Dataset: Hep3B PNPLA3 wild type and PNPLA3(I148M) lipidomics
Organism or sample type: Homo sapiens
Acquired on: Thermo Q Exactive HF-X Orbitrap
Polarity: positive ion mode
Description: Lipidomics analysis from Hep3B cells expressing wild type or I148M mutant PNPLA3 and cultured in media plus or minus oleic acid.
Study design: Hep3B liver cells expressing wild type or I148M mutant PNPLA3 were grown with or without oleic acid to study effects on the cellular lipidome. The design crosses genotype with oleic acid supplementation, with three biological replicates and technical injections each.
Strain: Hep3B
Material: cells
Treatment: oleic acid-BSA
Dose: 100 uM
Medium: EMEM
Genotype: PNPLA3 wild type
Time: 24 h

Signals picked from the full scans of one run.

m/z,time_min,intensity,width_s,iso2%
852.589,14.36,2.0e6,22,-
890.636,14.36,1.6e6,7,-
858.668,14.36,1.3e6,31,-
302.792,14.36,7.6e5,20,-
756.479,14.36,6.8e5,11,-
814.198,14.36,6.6e5,11,-
200.365,14.36,5.4e5,7,-
1576.226,14.37,4.3e6,20,-
624.555,14.37,1.4e6,9,-
1579.233,14.37,9.0e5,22,-
1560.194,14.39,6.3e6,12,61
1518.146,14.39,4.2e6,6,50
1603.245,14.39,3.9e6,16,21
795.131,14.39,2.7e6,25,-
782.177,14.39,2.6e6,19,-
821.474,14.39,1.9e6,9,-
1628.254,14.39,1.8e6,7,47
807.872,14.39,1.7e6,13,-
783.170,14.39,1.5e6,24,-
796.149,14.39,1.3e6,18,-
808.864,14.39,1.2e6,10,-
822.488,14.39,1.2e6,9,-
1558.238,14.39,1.1e6,6,-
1589.218,14.39,9.9e5,7,-
788.455,14.39,8.2e5,8,-
768.798,14.39,7.2e5,10,-
808.667,14.40,3.1e6,9,-
1582.174,14.40,1.2e6,11,-
853.589,14.40,1.1e6,24,-
789.019,14.40,9.4e5,8,-
812.715,14.40,8.5e5,15,-
203.654,14.40,8.4e5,18,-
214.450,14.41,2.0e6,26,-
1508.159,14.41,1.9e6,10,58
830.648,14.41,8.4e5,6,-
1578.235,14.43,2.2e6,20,-
752.574,14.43,1.4e6,7,-
740.638,14.43,1.1e6,7,-
788.774,14.43,1.0e6,11,-
830.521,14.43,9.0e5,4,-
741.628,14.43,6.2e5,6,-
818.591,14.45,3.8e6,19,-
1514.112,14.45,9.2e5,4,-
784.521,14.45,7.5e5,8,-
788.701,14.46,5.3e6,26,-
844.607,14.46,3.8e6,24,23
778.575,14.46,1.5e6,8,-
659.597,14.46,1.1e6,11,-
1337.867,14.47,5.6e6,7,32
1568.163,14.47,1.5e6,7,85
1556.160,14.47,1.1e6,9,-
758.605,14.47,7.3e5,11,-
1354.893,14.49,3.0e6,7,29
1359.847,14.49,2.2e6,6,-
789.551,14.49,1.7e6,10,-
800.107,14.49,1.2e6,11,-
681.581,14.49,1.2e6,6,-
788.213,14.49,9.8e5,21,-
789.036,14.49,9.8e5,13,-
816.592,14.49,8.1e5,6,-
203.659,14.49,7.3e5,19,-
1610.209,14.50,1.2e6,10,76
716.552,14.50,7.1e5,251,-
872.567,14.50,6.9e5,20,-
826.630,14.52,1.2e6,20,-
1172.765,14.52,8.9e5,4,-
1150.782,14.53,6.2e6,6,28
790.706,14.53,7.3e5,7,-
813.116,14.53,7.3e5,9,-
792.628,14.55,2.6e6,29,-
1598.206,14.55,1.0e6,8,-
753.613,14.55,9.4e5,39,-
828.575,14.55,8.2e5,13,-
809.587,14.55,7.6e5,37,-
811.099,14.55,7.2e5,13,-
788.653,14.56,6.6e6,5,-
848.616,14.56,2.8e6,9,31
814.702,14.56,2.2e6,6,-
814.720,14.56,2.1e6,6,-
824.107,14.56,9.2e5,8,-
644.597,14.56,6.7e5,5,-
904.603,14.56,6.4e5,13,-
873.571,14.56,5.5e5,13,-
879.588,14.59,6.7e5,18,-
807.593,14.59,5.4e5,8,-
565.566,14.61,5.3e6,21,11
783.654,14.61,1.2e6,7,-
859.671,14.61,6.3e5,21,-
822.485,14.61,5.7e5,4,-
721.591,14.61,5.4e5,22,-
782.184,14.62,2.4e6,7,-
832.655,14.62,2.3e6,20,-
796.143,14.62,1.1e6,9,-
859.250,14.62,7.6e5,11,60
646.612,14.62,6.5e5,5,-
766.573,14.62,5.8e5,9,-
754.615,14.62,5.5e5,22,-
862.629,14.64,7.4e5,23,-
662.572,14.65,1.8e6,9,-
782.653,14.65,1.8e6,7,-
878.586,14.65,1.3e6,15,-
783.572,14.65,1.2e6,36,-
804.634,14.65,1.1e6,7,-
1120.771,14.65,6.4e5,6,-
1585.197,14.65,6.2e5,5,-
789.534,14.67,1.3e6,9,-
655.565,14.67,8.5e5,6,-
807.635,14.68,4.9e6,14,13
890.663,14.68,8.0e5,20,-
894.621,14.68,7.2e5,12,-
1311.851,14.70,2.3e6,7,36
1328.878,14.70,1.4e6,6,33
1333.833,14.70,9.8e5,6,-
688.587,14.71,5.4e6,6,11
693.543,14.71,2.4e6,6,-
709.518,14.71,1.3e6,6,-
671.561,14.71,1.0e6,5,-
712.587,14.71,9.4e5,5,-
667.527,14.71,8.0e5,10,-
840.647,14.73,6.7e6,27,-
1481.150,14.73,5.8e5,8,-
988.730,14.74,1.4e6,10,-
842.654,14.74,1.0e6,26,-
562.556,14.76,6.0e5,11,-
602.548,14.76,5.8e5,7,-
580.566,14.77,7.1e5,9,-
841.651,14.79,3.5e6,27,-
227.070,14.79,1.5e6,290,-
686.573,14.80,4.9e6,5,-
691.527,14.80,2.9e6,7,-
707.499,14.80,1.7e6,7,-
341.305,14.80,9.0e5,7,-
788.531,14.83,8.0e5,13,-
746.657,14.85,1.9e6,25,-
730.662,14.85,8.6e5,21,-
1006.861,14.85,8.2e5,32,-
1028.917,14.85,7.8e5,24,-
776.616,14.86,2.2e6,24,15
1175.813,14.86,7.5e5,6,-
654.579,14.88,7.1e5,7,-
868.607,14.88,6.5e5,10,-
632.598,14.88,6.1e5,7,-
1151.814,14.89,7.4e6,7,26
1156.769,14.89,4.6e6,7,26
707.605,14.89,1.7e6,26,18
630.618,14.89,1.6e6,7,-
1116.777,14.89,1.4e6,7,33
648.628,14.89,6.3e5,7,-
723.602,14.91,3.7e6,29,-
688.587,14.92,6.9e6,6,10
693.543,14.92,5.4e6,6,12
709.517,14.92,1.9e6,7,18
671.561,14.92,1.2e6,7,-
1005.856,14.94,1.3e6,25,-
415.320,14.94,1.2e6,7,-
725.687,14.94,6.8e5,31,-
761.651,14.96,3.5e6,17,12
831.695,14.96,1.4e6,15,19
735.532,14.97,4.9e6,7,17
271.152,14.97,8.8e5,19,-
796.665,14.97,7.6e5,6,-
745.656,14.98,4.1e6,25,-
697.577,14.98,2.7e6,7,-
729.661,14.98,1.9e6,25,-
741.614,14.98,1.7e6,7,-
828.692,14.98,1.1e6,7,-
1027.913,14.98,1.1e6,27,-
769.595,14.98,5.8e5,7,-
759.673,14.98,5.6e5,32,-
794.568,15.00,7.3e5,9,-
1314.081,15.00,7.1e5,4,-
631.566,15.00,6.4e5,8,-
1337.867,15.03,1.2e6,6,51
1484.920,15.03,8.5e5,8,47
1354.894,15.03,5.5e5,6,-
804.590,15.05,7.0e6,7,16
822.637,15.05,2.0e6,17,-
821.651,15.05,1.7e6,11,-
591.496,15.06,7.5e6,7,8
607.470,15.06,1.9e6,6,-
1160.002,15.06,1.5e6,6,38
1150.784,15.06,1.0e6,5,-
1201.992,15.06,8.3e5,6,-
764.641,15.06,8.0e5,13,-
798.637,15.06,5.7e5,17,-
551.503,15.08,5.5e6,6,-
1281.841,15.08,3.0e6,6,39
848.616,15.08,8.0e5,7,-
1155.047,15.08,5.4e5,4,-
1181.063,15.09,4.5e6,5,30
1228.008,15.09,1.4e6,7,37
823.641,15.09,1.1e6,17,-
1125.799,15.11,3.1e6,6,28
1130.754,15.11,1.8e6,7,27
604.601,15.11,1.3e6,7,-
723.511,15.11,9.5e5,15,-
681.484,15.11,9.2e5,17,-
676.587,15.11,6.0e5,6,-
668.583,15.11,5.5e5,5,-
595.530,15.12,4.6e6,6,8
